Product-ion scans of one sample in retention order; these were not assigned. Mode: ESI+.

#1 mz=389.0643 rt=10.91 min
389.0672	5
371.0547	17
329.0075	2
195.0365	100
152.9889	2
134.9793	5
116.9693	36

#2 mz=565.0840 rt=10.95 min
565.0803	5
371.0550	100
353.0452	4
329.0085	17
310.9965	8
268.9513	5
195.0367	31
116.9703	5

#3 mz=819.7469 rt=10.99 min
802.6943	29
784.6785	5
602.5217	96
601.5152	38
576.5021	22
575.5054	9
574.4900	35
573.4880	12
563.5378	4
548.4748	29
547.4709	18
546.4587	19
545.4620	12
523.4683	5
522.4592	100
521.4552	60
520.4434	81
519.4418	42

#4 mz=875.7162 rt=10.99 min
873.0132	3
858.7607	20
840.7499	3
604.5361	8
603.5279	5
602.5220	100
601.5182	50
578.5217	84
577.5177	49
576.5064	92
575.5028	52
265.2534	2
263.2366	3

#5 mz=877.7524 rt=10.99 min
875.0154	2
860.7732	5
604.5375	71
603.5332	37
602.5220	4
580.5350	13
579.5295	11
578.5219	100
577.5178	58
576.5063	16
575.5027	8

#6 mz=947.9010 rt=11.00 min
930.7523	8
896.7310	7
659.5959	30
635.5951	19
633.5791	100
631.5645	76
614.4861	9
605.5460	78
604.5411	9
603.5294	74
602.5222	24
601.5199	12
600.5082	12
599.5053	8
577.5198	25
339.2915	8
265.2529	10
59.0653	12

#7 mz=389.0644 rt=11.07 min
389.0644	5
371.0552	16
195.0366	100
152.9894	3
134.9790	5
116.9690	36

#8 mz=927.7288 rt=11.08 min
910.7922	100
654.5510	29
653.5458	14
630.5530	74
629.5443	45
628.5371	90
627.5333	41
626.5219	14
606.5498	24
605.5444	18
604.5359	30
603.5363	15
602.5217	34
601.5173	17
600.5065	28
599.5049	16
578.5219	30
577.5177	20

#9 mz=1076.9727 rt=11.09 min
1076.9788	100
1059.9585	4
937.8207	10
882.7657	16
881.7496	3
831.7677	3
803.7143	21
605.5497	4
603.5251	3
579.5359	2
577.5183	11
575.5031	14
551.5032	18
549.4881	21
547.4707	21
523.4718	23
521.4578	6
195.0361	9

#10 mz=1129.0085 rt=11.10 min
1129.0078	100
1111.9781	10
883.7727	3
857.7568	5
855.7424	48
837.7327	1
831.7413	14
829.7261	17
827.7094	2
603.5345	7
601.5179	21
599.5014	7
577.5175	16
575.5026	44
573.4869	13
551.5023	4
549.4865	7
547.4708	2

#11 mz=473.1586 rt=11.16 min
473.1559	7
279.0877	5
237.0827	100
195.0359	75
153.0057	2
152.9884	3
134.9787	4
116.9693	27

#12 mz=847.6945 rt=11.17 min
830.7255	22
812.7176	4
604.5390	4
603.5468	2
602.5225	84
601.5197	35
576.5054	57
575.5023	28
574.4905	55
573.4847	26
552.5031	3
551.5007	3
550.4905	100
549.4885	60
548.4746	71
547.4706	44
264.2401	2
263.2364	5

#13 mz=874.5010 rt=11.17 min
872.0242	3
857.7551	17
856.7490	3
839.7474	3
603.5325	8
601.5181	100
600.5070	9
599.5019	3
577.5181	89
576.5062	15
575.5029	99
574.4889	2
573.4862	3
265.2532	2
263.2373	3

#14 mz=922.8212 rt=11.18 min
919.8687	4
905.7597	46
649.5175	13
625.5161	49
623.5042	30
604.5376	6
603.5341	5
602.5220	8
601.5181	100
600.5056	4
599.5029	13
577.5187	13
575.5038	35
339.2901	6
337.2742	6
287.2380	6
269.2277	5
203.1804	4

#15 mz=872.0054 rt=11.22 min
854.7283	51
836.7208	5
615.4960	6
602.5186	5
601.5170	4
600.5070	61
599.5032	28
598.4901	17
597.4867	7
577.5195	4
576.5052	21
575.5021	16
574.4905	100
573.4865	51
572.4740	8
571.4704	4
550.4917	6
549.4879	4

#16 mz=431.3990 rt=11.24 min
237.0831	100
206.1254	2
205.1215	2
195.0360	80
167.0963	6
166.0947	12
165.0914	14
164.1153	3
164.0835	2
134.9795	4
116.9683	26

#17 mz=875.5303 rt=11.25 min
858.7613	17
857.7601	7
853.7235	5
840.7477	2
604.5379	8
603.5328	7
602.5222	100
601.5182	87
600.5010	2
578.5209	77
577.5173	81
576.5049	90
575.5029	84
574.4926	2
573.4873	2
339.2903	2
265.2523	4
263.2380	4

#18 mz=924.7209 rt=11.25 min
907.7713	89
889.7586	11
651.5327	47
627.5329	80
626.5245	6
625.5195	76
623.5039	10
603.5344	100
602.5201	9
601.5186	41
599.5001	17
577.5166	47
575.5022	39
339.2885	12
337.2712	6
313.2602	7
287.2367	8
269.2275	5

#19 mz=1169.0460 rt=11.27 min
1169.0358	100
1152.0062	2
1151.0963	2
895.7720	31
881.7620	5
871.7663	7
869.7559	21
867.7420	2
615.5299	9
613.5168	10
603.5304	3
601.5172	8
599.5007	5
591.5360	3
589.5117	3
587.5052	3
577.5173	4
575.5002	3

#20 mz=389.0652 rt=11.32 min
389.0660	4
371.0547	16
195.0368	100
152.9908	3
134.9793	5
116.9691	34

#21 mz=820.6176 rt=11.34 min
803.7098	3
603.5325	23
577.5203	6
575.5029	100
549.4876	13
547.4719	93
523.4720	77
521.4554	36
519.4374	6
263.2365	4

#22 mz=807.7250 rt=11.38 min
807.7217	100
772.6737	4
590.5160	5
575.5355	4
562.4821	14
561.4944	7
551.4935	3
548.4759	15
547.4736	5
536.4799	3
534.4545	10
533.4609	3
519.4370	3
510.4610	24
509.4554	13
508.4585	4
507.4435	3
184.0738	6

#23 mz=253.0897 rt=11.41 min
253.0895	8
195.0363	100
152.9898	3
134.9791	7
116.9689	85
114.9533	5
88.9381	3
59.0647	43

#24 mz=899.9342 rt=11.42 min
896.9316	5
882.7613	57
864.7485	6
626.5207	3
604.5367	6
603.5341	3
602.5209	100
601.5175	64
600.5062	74
599.5024	41
578.5219	5
577.5175	3
339.2891	2
263.2368	4

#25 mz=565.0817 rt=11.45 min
565.0825	6
371.0545	100
353.0442	3
329.0069	16
310.9979	6
268.9497	4
195.0365	28
116.9688	4

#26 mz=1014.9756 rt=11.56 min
1011.7120	3
997.9144	15
993.8827	4
769.7074	4
741.6757	18
717.6763	81
715.6613	100
713.6442	17
689.6428	3
687.6298	8
631.5621	2
629.5497	13
603.5336	37
601.5193	53
575.5016	16
547.4718	4

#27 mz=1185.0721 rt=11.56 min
1185.0740	100
1168.0464	6
1163.9978	1
911.8038	5
887.8083	6
885.7897	22
883.7747	12
867.7805	1
857.7651	1
855.7403	1
631.5703	2
629.5497	2
607.5699	1
605.5485	16
603.5350	25
601.5201	19
577.5185	1
575.5058	3

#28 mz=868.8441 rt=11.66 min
868.8417	100
865.9729	1
851.7062	1
810.5993	1
614.6231	1
612.6064	16
612.4857	1
587.5772	1
586.5829	1
586.4792	1
585.5786	1
580.5343	2
579.5256	1
547.4709	1
392.3888	1
264.2702	3
262.2528	13

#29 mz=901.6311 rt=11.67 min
884.7731	24
883.7719	3
866.7589	3
628.5374	3
604.5374	64
603.5337	41
602.5217	100
601.5188	62
600.5050	11
599.5040	7
339.2901	2

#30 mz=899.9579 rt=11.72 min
896.9308	4
882.7597	48
864.7517	4
626.5211	3
617.5105	3
604.5355	4
603.5327	3
602.5214	100
601.5176	53
600.5063	63
599.5019	28
578.5214	4
577.5183	2
263.2365	2

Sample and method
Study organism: Homo sapiens/Rattus norvegicus
Method: QTOF positive mode
Project: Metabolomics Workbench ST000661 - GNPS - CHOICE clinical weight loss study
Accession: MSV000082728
